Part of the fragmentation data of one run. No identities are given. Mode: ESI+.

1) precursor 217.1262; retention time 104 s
strong (>30%): 96.992 144.080 145.082 154.993 177.004 183.099 184.101 189.069
medium (5-30%): 98.954 107.882 115.050 122.071 125.992 150.019 166.096 181.083 201.106 215.089

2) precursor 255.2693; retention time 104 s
strong (>30%): 88.033 88.104 107.049 112.024 130.062 135.020 154.986 166.060 167.146 174.982 185.009 191.067 207.004 210.125 215.200 215.875 219.215 239.144

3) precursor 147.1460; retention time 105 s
strong (>30%): 117.034 120.107 129.113
medium (5-30%): 104.041 105.028 107.044 110.969 111.105 116.102 120.122 123.158 127.070 129.070 132.081 138.115
weak (<5%): 137.090

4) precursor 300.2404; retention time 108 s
strong (>30%): 137.058 239.228 240.239 257.247 283.172
medium (5-30%): 109.099 112.024 153.125 181.059 211.170 220.989 240.093 254.105 258.255 273.111 275.258 283.124 284.174

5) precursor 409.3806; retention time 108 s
strong (>30%): 112.114 118.083 136.072 142.122 160.133 167.921 182.097 218.173 226.828 238.059 276.221 327.216 347.321 359.244 371.246 373.951 384.003 404.100

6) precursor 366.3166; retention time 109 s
strong (>30%): 159.090 160.136 219.147 223.050 230.947 232.150 233.178 236.777 304.150 305.098 305.157 329.156
medium (5-30%): 254.991 267.258

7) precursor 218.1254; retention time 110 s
strong (>30%): 144.081 183.102
medium (5-30%): 111.078 114.059 124.968 127.035 130.090 133.034 141.094 144.138 145.055 145.083 146.109 158.088 174.987 175.037 177.001 186.919

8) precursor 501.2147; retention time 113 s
strong (>30%): 113.936 132.081 139.040 185.028 258.931 278.144 303.134 323.011 353.105 368.982 385.014 389.745 405.085 443.193 456.989 469.491 480.851 491.240

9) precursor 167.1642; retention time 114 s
strong (>30%): 95.044 111.005 112.028 121.064 121.086 125.983 126.034 130.162 131.006 139.076 142.972 157.043 164.982 165.087
medium (5-30%): 104.056 111.080

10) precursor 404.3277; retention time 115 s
strong (>30%): 124.014 151.037 227.143 227.176 240.179 252.120 255.055 268.062 291.092 310.131 313.931 341.053 342.222 343.115 343.877 343.966 348.881 373.036

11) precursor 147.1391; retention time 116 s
strong (>30%): 120.055 120.109 128.984 129.114 132.068
medium (5-30%): 100.093 109.086 110.007 110.875 114.089 115.056 125.106 126.952 130.051 131.138 138.115 141.132 145.103

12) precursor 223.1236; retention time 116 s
strong (>30%): 97.941 100.889 128.948 131.003 144.992 152.958 195.053 203.021 203.812 207.101 221.081 221.220
medium (5-30%): 175.968

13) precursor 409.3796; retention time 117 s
strong (>30%): 80.018 102.088 120.083 141.063 209.085 211.040 213.083 218.173 247.212 291.017 299.087 320.010 320.102 325.150 337.230 349.208 350.090 407.170

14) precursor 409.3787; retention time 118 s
strong (>30%): 142.124 160.134 174.049 213.071 218.167 225.108 227.059 227.098 246.093 269.161 275.165 276.219 277.222 306.052 318.180 320.096 341.420 350.030

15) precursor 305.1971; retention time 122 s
strong (>30%): 122.036 123.033 137.059 139.040 167.069 170.991 184.109 187.107 213.080 214.037 214.844 217.078 223.065 243.233 268.062 271.094 285.288 303.132

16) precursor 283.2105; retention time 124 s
strong (>30%): 123.118 138.998 153.123 177.084 177.131 191.177 194.024 209.194 211.049 215.197 217.169 221.043 223.098 225.094 239.067 253.085 265.151 268.069

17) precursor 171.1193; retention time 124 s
strong (>30%): 111.009 112.988 116.927 131.001 141.056 153.082 154.038 163.070 169.048 169.079

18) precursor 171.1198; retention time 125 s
strong (>30%): 93.070 94.995 99.930 110.057 110.980 123.078 126.032 130.153 132.005 139.078 141.052 148.895 154.909 169.041
medium (5-30%): 113.005

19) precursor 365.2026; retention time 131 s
strong (>30%): 102.058 158.967 167.070 183.038 219.064 233.226 254.057 259.148 260.084 303.304 304.209 305.251 306.260 308.077 324.185 328.960 362.882 363.162

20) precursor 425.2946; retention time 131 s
strong (>30%): 184.938 223.091 327.111 349.187 355.216 383.108 423.222
medium (5-30%): 141.094 195.064 215.144 291.078 306.180 325.210 363.109 364.103 372.701 372.785 405.165

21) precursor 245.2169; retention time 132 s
strong (>30%): 243.114
medium (5-30%): 98.957 109.069 111.111 114.055 120.089 129.068 132.097 151.867 165.127 169.085 186.982 188.126 199.180 217.184 224.050 225.144 243.189

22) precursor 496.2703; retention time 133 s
strong (>30%): 110.073 148.071 153.051 170.055 185.081 255.134 299.116 317.118 320.042 345.181 347.133 348.133 381.061 401.273 418.128 427.733 465.240 493.239

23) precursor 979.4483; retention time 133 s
strong (>30%): 136.058 207.049 486.167 501.157 504.182 540.235 923.040
medium (5-30%): 91.095 498.215 503.171 534.676 538.128 713.267 730.143 773.234 773.378 794.505 977.483

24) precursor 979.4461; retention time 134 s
strong (>30%): 501.161 502.157 962.812
medium (5-30%): 179.022 224.109 289.061 317.122 337.113 342.237 343.796 471.121 517.153 550.164 629.170 638.061 901.709 903.239 947.664

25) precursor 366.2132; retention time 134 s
strong (>30%): 124.058 133.084 185.130 186.117 190.028 191.088 210.162 274.083 285.275 305.105 311.179 321.111 324.192 337.175 354.249 363.451 363.804 364.133

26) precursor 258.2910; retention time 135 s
strong (>30%): 105.061 135.119 142.998 153.055 165.088 176.110 182.030 193.010 195.092 215.153 216.202 218.105 219.017 227.164 237.123 237.948 239.107 239.202

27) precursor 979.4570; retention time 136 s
strong (>30%): 501.160 502.164
medium (5-30%): 116.087 229.130 296.158 317.094 377.112 486.118 498.197 503.166 503.889 535.753 582.251 694.650 740.839 796.233 834.179 935.780

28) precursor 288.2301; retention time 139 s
strong (>30%): 131.003 144.104 145.962 146.116 157.094 157.111 163.933 163.986 175.103 188.181 189.115 190.127 203.074 230.116 249.121 260.110 267.853 286.139

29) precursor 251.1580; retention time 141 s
strong (>30%): 77.028 91.065 111.078 149.133 155.806 163.017 175.077 182.153 191.083 193.082 203.071 205.030 205.092 208.136 225.281 237.129 248.110 248.813

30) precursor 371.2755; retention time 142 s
strong (>30%): 108.037 109.065 130.046 133.085 177.106 185.128 189.116 203.105 209.260 273.083 308.161 310.075 327.173
medium (5-30%): 193.052 240.090 283.174 336.160 363.891

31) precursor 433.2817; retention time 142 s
strong (>30%): 110.073 123.045 159.087 209.076 213.167 218.182 222.230 236.058 256.126 297.159 316.174 374.120 400.102 401.955 405.425 426.972 431.289 431.693

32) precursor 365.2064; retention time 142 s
strong (>30%): 111.005 136.874 155.042 167.078 189.107 204.105 209.937 217.081 224.184 238.056 241.059 307.006 327.101 332.170 350.093 354.691 361.193 363.160

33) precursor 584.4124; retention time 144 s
strong (>30%): 343.197
medium (5-30%): 127.086 159.092 169.128 189.127 195.084 242.137 246.137 261.042 316.669 339.096 345.208 388.136 400.655 443.117 452.269 460.206 581.306

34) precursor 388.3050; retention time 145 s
strong (>30%): 371.226
medium (5-30%): 133.083 177.110 207.137 242.151 283.169 309.185 327.208 372.231 373.231 373.812
weak (<5%): 133.061 208.135 215.071 265.168 308.077 333.858 376.356

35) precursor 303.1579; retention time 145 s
strong (>30%): 101.905 101.937 107.973 145.100 166.088 169.115 171.043 180.974 201.117 206.237 213.077 214.072 222.085 263.959 270.134 275.129 287.086 297.101

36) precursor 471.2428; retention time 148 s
strong (>30%): 125.113 149.133 155.077 184.111 186.096 224.067 318.052 342.167 353.893 355.235 371.242 408.174 418.246 438.729 443.863 468.255 468.986 469.165

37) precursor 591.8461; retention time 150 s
strong (>30%): 219.138 263.064 324.887 359.229 370.802 379.156 469.262 525.221 543.185 550.963 554.265 567.219 588.051 588.312 588.968 589.285 589.577 590.068

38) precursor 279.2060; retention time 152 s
strong (>30%): 97.029 101.859 136.067 137.058 166.085 171.147 175.029 199.107 206.137 208.033 217.052 237.113 243.087 261.122 265.141
medium (5-30%): 120.083 154.129 192.061

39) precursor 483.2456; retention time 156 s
strong (>30%): 137.058 285.112
medium (5-30%): 119.047 120.077 131.051 175.807 181.067 202.052 204.054 234.066 236.089 285.282 302.213 315.134 316.181 368.163 430.987 481.276

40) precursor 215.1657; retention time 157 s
strong (>30%): 154.120 172.133
medium (5-30%): 79.992 95.083 99.958 119.082 137.095 144.956 155.128 169.107 169.124 173.063 173.136 189.124 195.093 196.097 197.129 213.098

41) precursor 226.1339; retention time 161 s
strong (>30%): 95.085 102.011 123.085 128.062 131.004 132.108 139.078 143.058 150.117 152.061 164.035 165.089 171.095 184.109 202.080 207.137 209.087 211.066

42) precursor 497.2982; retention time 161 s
strong (>30%): 111.080 137.061 155.067 191.116 251.139 271.099 282.810 287.029 403.688 410.167 468.069 468.241 486.883 491.279 494.667 494.853 494.882 495.102

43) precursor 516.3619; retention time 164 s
strong (>30%): 133.086 169.066 181.100 219.103 251.135 261.122 277.130 397.654 416.267 447.910 459.282 465.288 473.250 499.273 500.256 500.290 513.195 514.202

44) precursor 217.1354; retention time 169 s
strong (>30%): 94.043 142.036 173.080
medium (5-30%): 104.037 129.061 133.855 141.096 143.091 146.070 150.939 155.067 156.057 157.066 159.042 189.085 191.146 199.070 201.086

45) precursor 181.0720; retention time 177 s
strong (>30%): 92.023 110.032 111.082 114.008 119.115 125.093 127.073 133.059 135.066 137.968 141.961 153.047 165.025 179.073
medium (5-30%): 92.036

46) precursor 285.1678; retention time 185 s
strong (>30%): 111.082 135.080 161.137 164.808 165.138 171.090 193.121 209.077 215.206 239.150 245.173 249.124 265.076 265.131 266.255 280.296 283.111 283.151

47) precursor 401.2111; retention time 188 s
strong (>30%): 133.092 164.073 217.084 272.146 277.077 287.079 297.158 311.127 315.071 356.120 382.222 382.716 383.100 383.145 390.730 393.210 393.714 399.205

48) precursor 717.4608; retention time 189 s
strong (>30%): 137.055 159.113 181.046 198.092 201.055 211.170 224.998 244.121 343.103 396.211 421.223 445.190 447.232 459.277 531.154 646.879 679.312 715.369

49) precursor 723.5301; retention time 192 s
strong (>30%): 133.087 175.095 213.086 219.124 309.187 335.990 353.220 365.143 370.393 397.242 407.243 485.307 529.322 579.169 673.847 679.393 679.436 721.834

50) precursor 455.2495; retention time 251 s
strong (>30%): 102.067 124.077 146.096 155.097 177.110 221.135 453.211
medium (5-30%): 133.084 137.057 144.078 166.092 178.112 231.024 237.135 265.159 362.305 373.238 411.069

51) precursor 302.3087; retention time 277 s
strong (>30%): 266.249
medium (5-30%): 95.084 112.072 120.082 129.996 143.107 165.160 223.096 236.234 237.243 248.236 256.087 258.129 263.128 264.234 266.203 267.250 284.259

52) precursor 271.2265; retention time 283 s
strong (>30%): 107.036 125.061 130.998 149.013 149.142 161.136 165.070 177.003 181.158 183.989 227.061 227.133 231.951 233.146 253.209
medium (5-30%): 236.008

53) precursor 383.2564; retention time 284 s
strong (>30%): 124.093 138.995 159.034 161.978 167.122 169.002 177.051 208.991 212.179 223.040 223.147 235.141 256.823 323.177 336.155 338.099 340.162 365.101

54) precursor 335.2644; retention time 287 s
strong (>30%): 148.067 158.973 167.065 168.082 170.178 183.139 187.152 217.904 218.077 243.880 245.087 263.009 279.191 290.133 300.904 331.065 333.154 333.202

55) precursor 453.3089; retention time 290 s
strong (>30%): 124.075 124.090 133.084 140.066 146.086 148.957 155.096 163.021 177.109 194.091 199.119 215.140 221.141 268.206 348.762 371.221 437.235 451.217

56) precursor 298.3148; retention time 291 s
strong (>30%): 108.040 257.243 280.263 281.264
medium (5-30%): 112.118 121.100 128.981 146.996 163.076 165.090 177.016 223.113 238.192 239.237 248.952 254.309 268.269 281.127

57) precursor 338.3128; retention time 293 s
strong (>30%): 130.834 156.980 161.123 195.066 198.976 211.090 219.930 221.039 228.216 231.983 245.009 263.088 277.180 279.042 281.140 287.120 290.211 313.660

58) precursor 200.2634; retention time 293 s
strong (>30%): 114.098 141.142 163.140 167.139 171.112 180.977 183.983 188.127 198.051
medium (5-30%): 182.859

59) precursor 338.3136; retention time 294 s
strong (>30%): 95.047 112.987 134.997 153.055 177.080 177.978 209.083 221.029 223.048 245.109 247.000 275.189 275.232 277.054 286.110 319.030 336.126 336.220

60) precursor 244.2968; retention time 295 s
strong (>30%): 75.889 120.008 135.007 140.041 146.972 169.080 179.071 185.059 189.125 203.093 208.146 214.076 227.189

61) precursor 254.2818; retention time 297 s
strong (>30%): 76.990 106.062 107.048 131.000 140.144 182.058 183.184 193.053 194.000 195.180 211.869 214.120 216.107 217.150 224.238 236.240 237.103 238.257

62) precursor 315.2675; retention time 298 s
strong (>30%): 79.050 92.041 119.088 132.098 141.069 142.030 176.932 180.026 222.033 235.161 252.956 260.815 270.234 280.262 282.266 300.290 305.145 313.203

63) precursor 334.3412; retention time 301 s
strong (>30%): 252.239 271.148 316.282 317.290
medium (5-30%): 95.082 96.078 98.981 110.090 153.093 182.228 186.934 209.158 238.248 269.048 279.232 317.181 330.191 332.151

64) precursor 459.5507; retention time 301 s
strong (>30%): 219.061 230.247
medium (5-30%): 111.084 129.067 133.079 177.117 217.098 232.256 299.058 354.139 363.020 367.172 368.092 403.202 409.198 437.536 441.249 444.758

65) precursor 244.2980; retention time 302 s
strong (>30%): 112.076 114.983 118.997 143.102 183.091 183.121 201.989 211.088 216.866 224.821 241.076
medium (5-30%): 179.215

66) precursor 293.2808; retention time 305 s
strong (>30%): 160.132
medium (5-30%): 133.100 140.109 140.935 160.102 160.165 161.133 168.062 191.911 224.129 240.144 259.140 291.216
weak (<5%): 103.095 127.944 159.916 172.087 212.945

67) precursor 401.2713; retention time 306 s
strong (>30%): 109.106 120.063 157.113 171.131 194.097 208.063 211.053 211.131 341.231 345.168 349.187 352.687 357.141 360.160 361.150 373.237 390.234 396.934

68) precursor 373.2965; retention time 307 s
strong (>30%): 313.209 371.223
medium (5-30%): 161.053 205.200 217.127 221.035 221.121 244.101 268.259 313.259 314.215 315.210 328.761 333.199 367.867 369.150 371.303 371.360

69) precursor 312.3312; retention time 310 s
strong (>30%): 106.062 123.078 135.084 136.071 194.989 219.114 230.103 251.160 272.267 275.944 279.180 289.159 293.261 296.131 296.268 298.275 309.125 312.331

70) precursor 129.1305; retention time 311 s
strong (>30%): 129.097 129.117

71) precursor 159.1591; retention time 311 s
strong (>30%): 100.947 105.032 112.027 115.018 141.086 141.124 145.076
medium (5-30%): 102.089 116.974

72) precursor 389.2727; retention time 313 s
strong (>30%): 175.068 176.015 193.153 211.065 249.019 284.001 298.126 329.188 329.233 330.188 331.125 350.158 351.224 353.237 355.297 371.222 380.306 387.181

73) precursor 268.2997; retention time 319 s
strong (>30%): 130.998 139.121 151.051 165.019 166.181 169.050 174.097 177.006 182.026 185.002 194.136 207.988 209.063 224.122 227.943 237.109 241.150 247.141

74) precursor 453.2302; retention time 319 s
strong (>30%): 118.957 139.079 243.103 251.058 294.990 321.201 325.269 350.005 350.697 364.169 365.016 402.151 417.255 422.249 437.939 451.223 451.263 451.709

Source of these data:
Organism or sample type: Homo sapiens
MS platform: maXis
Sample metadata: material: skin swab; method: electrospray ionization (positive), C18 reverse phase, maXis Impact; clinical group: healthy; extract: ethanol-water (1:1)
Dataset: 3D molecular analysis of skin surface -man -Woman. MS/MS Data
